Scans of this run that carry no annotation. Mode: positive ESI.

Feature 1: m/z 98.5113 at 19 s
SHORT (<15%): m/z 86.940
MEDIUM (15-50%): m/z 95.012; 96.007
TALL (>50%): m/z 87.004

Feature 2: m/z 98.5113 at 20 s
SHORT (<15%): m/z 83.996; 86.006; 88.930; 90.947
TALL (>50%): m/z 87.004; 96.008

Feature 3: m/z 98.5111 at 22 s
SHORT (<15%): m/z 74.948; 82.995; 86.920; 90.943; 95.010
MEDIUM (15-50%): m/z 77.996; 86.007
TALL (>50%): m/z 87.002; 96.008

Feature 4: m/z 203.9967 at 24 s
SHORT (<15%): m/z 77.020; 87.056; 95.083; 115.977; 123.963; 131.963; 140.001; 142.956; 155.030; 157.979; 158.011; 158.969; 159.006; 161.972; 162.976; 167.070; 176.988; 179.973; 181.028; 182.074; 185.957; 194.036; 199.011; 202.139
MEDIUM (15-50%): m/z 163.018; 180.983; 181.981
TALL (>50%): m/z 121.966

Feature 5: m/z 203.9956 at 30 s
SHORT (<15%): m/z 95.087; 113.960; 118.971; 132.957; 133.963; 145.002; 147.136; 152.969; 154.088; 162.972; 163.015; 163.964; 174.985; 176.980; 178.049; 180.010; 180.975; 181.977; 183.024; 187.017; 203.998
MEDIUM (15-50%): m/z 123.965; 131.959
TALL (>50%): m/z 121.966

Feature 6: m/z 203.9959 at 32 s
SHORT (<15%): m/z 113.963; 116.987; 119.981; 131.961; 136.894; 146.019; 147.100; 147.141; 149.946; 158.959; 159.961; 163.013; 163.960; 177.983; 183.027; 193.995
MEDIUM (15-50%): m/z 140.954; 161.185; 180.981; 181.024; 181.979
TALL (>50%): m/z 121.966

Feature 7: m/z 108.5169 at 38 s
TALL (>50%): m/z 80.990; 87.002; 90.942; 95.011; 100.942

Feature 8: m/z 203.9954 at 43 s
SHORT (<15%): m/z 98.977; 113.094; 117.958; 129.126; 134.999; 138.952; 144.984; 145.008; 147.140; 155.109; 161.969; 161.988; 162.949; 163.020; 163.044; 163.111; 163.971; 176.987; 177.980; 180.960; 181.031; 181.982; 190.971; 197.940
MEDIUM (15-50%): m/z 131.962; 162.972; 180.988
TALL (>50%): m/z 121.966

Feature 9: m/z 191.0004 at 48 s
SHORT (<15%): m/z 90.945; 107.088; 121.965; 123.970; 130.092; 131.970; 142.952; 144.968; 146.974; 147.120; 148.973; 149.004; 149.982; 162.977; 163.987; 164.030; 166.972; 167.008; 168.980; 169.077; 173.121; 173.987; 179.969; 188.129
MEDIUM (15-50%): m/z 132.956; 150.968; 172.988
TALL (>50%): m/z 191.000

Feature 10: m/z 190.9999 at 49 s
SHORT (<15%): m/z 84.958; 85.099; 88.965; 99.006; 121.968; 129.000; 142.953; 147.993; 149.940; 149.982; 150.011; 151.966; 152.984; 155.049; 155.109; 159.954; 162.970; 163.026; 163.964; 166.986; 172.021; 172.992; 174.955; 180.977
MEDIUM (15-50%): m/z 132.955; 150.969; 167.961
TALL (>50%): m/z 190.999

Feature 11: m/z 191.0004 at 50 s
SHORT (<15%): m/z 105.960; 117.086; 121.945; 128.998; 146.019; 146.976; 148.987; 149.987; 162.995; 164.985; 167.015; 167.962; 172.028; 172.946; 172.986; 173.966; 180.987
MEDIUM (15-50%): m/z 119.957; 121.965; 147.080; 149.948; 150.970; 168.978; 173.115
TALL (>50%): m/z 132.956; 191.000

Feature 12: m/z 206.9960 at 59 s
SHORT (<15%): m/z 103.075; 123.078; 123.965; 132.955; 135.975; 136.954; 142.948; 146.971; 150.979; 159.968; 160.952; 160.993; 165.958; 165.977; 179.008; 182.977; 183.974; 189.165
MEDIUM (15-50%): m/z 164.968; 183.029
TALL (>50%): m/z 206.997

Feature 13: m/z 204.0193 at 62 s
SHORT (<15%): m/z 116.988; 123.963; 132.102; 133.966; 144.963; 150.951; 156.979; 158.002; 158.936; 160.995; 161.969; 165.010; 166.943; 168.951; 173.983; 178.978; 181.981; 184.966; 186.956; 193.997
MEDIUM (15-50%): m/z 131.960; 163.020; 174.988; 176.991; 180.981; 181.028
TALL (>50%): m/z 121.966; 162.968

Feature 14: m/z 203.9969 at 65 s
SHORT (<15%): m/z 85.026; 86.952; 105.029; 111.117; 115.954; 116.987; 118.944; 129.088; 132.958; 134.991; 156.962; 158.003; 158.981; 161.966; 162.993; 163.089; 174.978; 175.025; 176.997; 179.984; 181.031; 181.983; 182.980
MEDIUM (15-50%): m/z 123.963; 147.140; 162.969; 180.981
TALL (>50%): m/z 121.965

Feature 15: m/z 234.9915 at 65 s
SHORT (<15%): m/z 111.133; 119.003; 129.128; 133.959; 136.954; 142.953; 155.975; 157.082; 166.044; 166.986; 168.920; 173.091; 176.020; 189.028; 193.981; 201.146; 203.072; 207.057; 207.987; 210.991; 217.089; 217.130
MEDIUM (15-50%): m/z 132.958; 150.969; 173.958; 193.009; 217.111
TALL (>50%): m/z 192.979

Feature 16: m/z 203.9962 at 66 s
SHORT (<15%): m/z 98.974; 111.114; 123.964; 132.966; 147.132; 151.969; 156.954; 158.983; 159.966; 161.963; 162.920; 163.012; 163.939; 163.965; 176.984; 177.983; 179.972; 181.007; 182.975; 185.983; 192.976
MEDIUM (15-50%): m/z 118.977; 131.962; 144.983; 175.984
TALL (>50%): m/z 121.965; 162.968; 180.980

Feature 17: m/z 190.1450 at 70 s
MEDIUM (15-50%): m/z 74.951; 84.960; 98.967; 112.995; 113.060; 116.986; 119.946; 121.967; 130.962; 131.920; 134.965; 135.117; 144.984; 145.991; 148.956; 148.971; 155.971; 160.970; 162.010; 162.967; 165.969; 167.967; 172.990; 173.121; 173.958; 174.129
TALL (>50%): m/z 132.959; 150.970

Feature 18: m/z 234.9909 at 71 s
SHORT (<15%): m/z 129.056; 130.995; 132.953; 149.959; 151.973; 159.969; 163.027; 164.985; 173.991; 181.041; 189.022; 194.001; 201.931; 204.943; 209.986; 211.926; 216.045; 221.014; 228.952
MEDIUM (15-50%): m/z 100.963; 150.971; 157.023; 169.932; 173.094; 191.976; 210.991; 217.106
TALL (>50%): m/z 192.977

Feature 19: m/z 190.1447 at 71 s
MEDIUM (15-50%): m/z 97.064; 98.974; 100.969; 100.992; 105.963; 111.109; 130.088; 131.976; 134.972; 142.957; 143.991; 144.964; 145.021; 148.022; 155.106; 162.965; 162.987; 165.008; 166.989; 167.963; 167.985; 190.145
TALL (>50%): m/z 121.967; 132.958; 149.953; 150.971; 172.989; 173.121

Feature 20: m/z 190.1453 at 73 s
SHORT (<15%): m/z 98.973; 102.966; 111.048; 118.939; 122.960; 130.982; 144.101; 144.982; 146.968; 154.983; 161.998; 162.987; 163.093; 167.963; 173.918
MEDIUM (15-50%): m/z 96.945; 121.967; 126.980; 142.956; 149.952; 155.108; 163.022; 165.983; 172.990; 173.116; 173.136
TALL (>50%): m/z 132.957; 150.969

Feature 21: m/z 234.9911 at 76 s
SHORT (<15%): m/z 116.926; 134.960; 146.960; 156.956; 160.033; 170.923; 174.995; 175.949; 179.005; 187.968; 189.946; 190.973; 193.033; 193.971; 194.959; 197.946; 208.008; 219.162
MEDIUM (15-50%): m/z 149.970; 173.992; 174.963; 176.978; 207.030; 210.990; 217.103
TALL (>50%): m/z 132.961; 150.969; 192.980

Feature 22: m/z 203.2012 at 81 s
SHORT (<15%): m/z 84.961; 102.974; 103.952; 114.948; 118.938; 130.089; 131.965; 141.957; 142.958; 150.970; 157.978; 159.976; 160.975; 176.026; 178.996; 179.978; 181.005; 192.988; 200.109
MEDIUM (15-50%): m/z 111.984; 121.965; 132.957; 162.966; 174.988; 178.971; 180.982
TALL (>50%): m/z 155.973; 173.986

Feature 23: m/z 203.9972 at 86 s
SHORT (<15%): m/z 84.959; 129.131; 131.961; 144.003; 147.141; 148.144; 155.978; 156.978; 157.978; 158.009; 158.957; 159.972; 162.940; 162.992; 174.986; 176.923; 179.025; 179.986; 180.955; 181.028; 181.983; 182.975; 184.969; 195.023
MEDIUM (15-50%): m/z 162.971; 176.984; 180.981
TALL (>50%): m/z 121.966

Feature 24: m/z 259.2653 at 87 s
SHORT (<15%): m/z 81.032; 130.981; 131.977; 132.963; 142.010; 153.967; 154.969; 166.949; 178.970; 182.926; 192.980; 194.975; 214.018; 216.998; 219.029; 219.062; 237.055; 241.064
MEDIUM (15-50%): m/z 129.128; 155.976; 156.973; 174.987; 175.989; 193.986; 203.207; 217.991; 234.994
TALL (>50%): m/z 147.138

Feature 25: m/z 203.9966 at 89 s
SHORT (<15%): m/z 113.097; 118.942; 119.982; 123.964; 126.969; 129.121; 131.959; 133.937; 134.973; 139.996; 142.951; 147.138; 151.973; 171.146; 175.983; 181.028; 181.982; 182.976; 183.046; 194.994; 201.124; 203.999
MEDIUM (15-50%): m/z 162.972; 163.967; 176.988; 179.974; 180.979
TALL (>50%): m/z 121.967

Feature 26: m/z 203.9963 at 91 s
SHORT (<15%): m/z 111.119; 115.983; 119.965; 120.962; 123.963; 131.985; 132.956; 152.981; 161.971; 163.963; 169.128; 175.063; 179.983; 180.878; 186.038; 187.091; 192.961; 192.991; 195.006
MEDIUM (15-50%): m/z 90.950; 116.989; 129.125; 131.958; 164.969; 176.996; 180.983
TALL (>50%): m/z 121.965; 162.972

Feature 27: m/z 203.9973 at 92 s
SHORT (<15%): m/z 123.966; 128.040; 131.048; 131.958; 132.960; 133.958; 138.955; 140.950; 143.999; 146.972; 158.978; 163.024; 163.969; 164.979; 176.024; 176.090; 179.980; 180.979; 181.980; 182.978; 192.983; 199.994
MEDIUM (15-50%): m/z 144.981; 147.135; 156.977; 175.987
TALL (>50%): m/z 121.965; 162.970

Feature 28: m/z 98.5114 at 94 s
MEDIUM (15-50%): m/z 86.983; 96.009
TALL (>50%): m/z 87.003

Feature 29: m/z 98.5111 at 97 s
SHORT (<15%): m/z 82.997; 84.946; 88.001; 90.943; 94.877
TALL (>50%): m/z 87.004; 96.008

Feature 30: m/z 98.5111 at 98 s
SHORT (<15%): m/z 77.997; 82.988; 88.003
MEDIUM (15-50%): m/z 86.005; 90.948; 97.009
TALL (>50%): m/z 87.003; 96.009

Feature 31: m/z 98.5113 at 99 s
SHORT (<15%): m/z 74.949; 77.996; 86.005; 90.947; 95.010
MEDIUM (15-50%): m/z 96.008
TALL (>50%): m/z 87.003

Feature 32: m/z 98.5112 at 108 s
SHORT (<15%): m/z 82.996; 85.990; 86.005; 87.116; 88.003; 90.948; 94.012; 95.012
MEDIUM (15-50%): m/z 77.998
TALL (>50%): m/z 87.003; 96.008

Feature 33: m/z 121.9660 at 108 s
SHORT (<15%): m/z 97.028; 97.951; 98.971; 110.011; 111.946; 112.015; 117.960
MEDIUM (15-50%): m/z 113.963
TALL (>50%): m/z 121.964

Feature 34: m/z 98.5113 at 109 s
SHORT (<15%): m/z 77.000; 77.997; 82.997; 86.005; 88.003; 88.994; 90.009; 95.011
TALL (>50%): m/z 87.003; 96.008

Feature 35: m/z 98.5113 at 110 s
SHORT (<15%): m/z 77.997; 78.995; 82.996; 86.003; 87.960; 95.012; 97.011
TALL (>50%): m/z 87.003; 96.008

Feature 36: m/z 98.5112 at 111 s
SHORT (<15%): m/z 77.998; 86.008; 87.053; 90.006; 90.948; 95.011
TALL (>50%): m/z 87.003; 96.009

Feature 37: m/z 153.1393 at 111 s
SHORT (<15%): m/z 109.990; 113.964; 118.027; 128.003; 130.021; 131.969; 135.091; 136.897; 140.956
MEDIUM (15-50%): m/z 130.962; 148.973
TALL (>50%): m/z 153.138

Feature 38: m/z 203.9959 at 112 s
SHORT (<15%): m/z 116.988; 118.944; 119.973; 123.963; 129.130; 130.126; 131.958; 133.961; 138.989; 143.015; 145.005; 147.137; 158.010; 162.007; 171.104; 174.983; 175.978; 177.991; 179.954; 181.033; 181.921; 183.023; 187.970; 195.000
MEDIUM (15-50%): m/z 162.969; 180.981; 181.980
TALL (>50%): m/z 121.967

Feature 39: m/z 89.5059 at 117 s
SHORT (<15%): m/z 77.998; 86.005
TALL (>50%): m/z 87.003

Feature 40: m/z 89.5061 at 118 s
SHORT (<15%): m/z 77.998; 86.005
TALL (>50%): m/z 87.003

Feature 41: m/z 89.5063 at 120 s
SHORT (<15%): m/z 77.998; 86.005
TALL (>50%): m/z 87.003

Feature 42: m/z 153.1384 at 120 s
SHORT (<15%): m/z 75.066; 97.973; 108.963; 109.101; 112.037; 113.965; 124.977; 128.000; 130.962; 131.949; 132.960; 133.956; 136.104; 148.953; 148.969
MEDIUM (15-50%): m/z 131.973
TALL (>50%): m/z 135.102; 153.139

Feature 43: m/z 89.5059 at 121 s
SHORT (<15%): m/z 77.998; 86.006
TALL (>50%): m/z 87.003

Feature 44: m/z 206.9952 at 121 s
SHORT (<15%): m/z 84.949; 116.962; 132.000; 133.962; 135.974; 136.962; 149.061; 150.921; 160.958; 160.985; 161.971; 165.963; 165.983; 167.973; 173.075; 182.941; 183.973; 184.987; 191.133; 194.987; 202.959
MEDIUM (15-50%): m/z 143.999; 164.981; 178.967; 179.002; 196.972; 206.998
TALL (>50%): m/z 123.964

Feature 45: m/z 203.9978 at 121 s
SHORT (<15%): m/z 100.969; 101.020; 103.954; 113.964; 118.029; 141.964; 143.994; 145.014; 148.976; 151.107; 156.198; 158.015; 158.966; 172.866; 179.884; 179.976; 180.917; 192.982; 194.998
MEDIUM (15-50%): m/z 123.963; 131.959; 147.144; 163.972; 167.040; 180.979; 181.990
TALL (>50%): m/z 121.965; 162.970

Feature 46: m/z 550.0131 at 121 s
SHORT (<15%): m/z 175.035; 188.949; 251.959; 275.083; 321.912; 334.907; 346.834; 357.200; 398.306; 408.997; 412.182; 414.906; 422.786; 429.856; 481.707; 493.211; 496.303; 497.389; 504.081; 524.813; 527.986
MEDIUM (15-50%): m/z 151.121; 320.789; 433.344; 440.276; 538.500
TALL (>50%): m/z 526.993; 527.495

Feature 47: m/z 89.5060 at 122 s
SHORT (<15%): m/z 77.998; 82.997; 86.005
TALL (>50%): m/z 87.003

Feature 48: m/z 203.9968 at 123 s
SHORT (<15%): m/z 100.077; 129.126; 131.967; 144.989; 154.968; 158.989; 159.025; 159.974; 162.969; 163.020; 163.971; 164.975; 174.986; 176.985; 179.982; 180.005; 180.960; 180.980; 181.028; 181.978; 184.871; 185.025; 186.999; 189.106; 189.128; 194.968; 199.988
TALL (>50%): m/z 121.965

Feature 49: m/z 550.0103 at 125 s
SHORT (<15%): m/z 113.071; 115.957; 190.012; 207.927; 246.925; 247.937; 262.088; 282.889; 294.985; 308.793; 314.907; 320.903; 333.845; 335.876; 354.818; 386.914; 391.233; 398.771; 431.953; 452.942; 460.783; 501.506; 505.601; 527.493; 528.497; 529.145
MEDIUM (15-50%): m/z 133.971
TALL (>50%): m/z 526.995

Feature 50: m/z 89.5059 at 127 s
SHORT (<15%): m/z 77.997; 86.005; 87.094
TALL (>50%): m/z 87.003

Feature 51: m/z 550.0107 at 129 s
SHORT (<15%): m/z 166.027; 183.013; 222.968; 243.940; 245.887; 247.934; 255.063; 296.918; 302.047; 303.139; 319.953; 338.005; 342.934; 409.982; 420.870; 432.017; 455.810; 491.093; 505.147; 514.879; 518.237; 536.877; 538.505; 550.014
MEDIUM (15-50%): m/z 115.960; 133.972; 527.491
TALL (>50%): m/z 526.997

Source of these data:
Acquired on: maXis
Run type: blank
Project: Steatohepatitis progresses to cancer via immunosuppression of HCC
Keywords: HCC, NAFLD, NASH
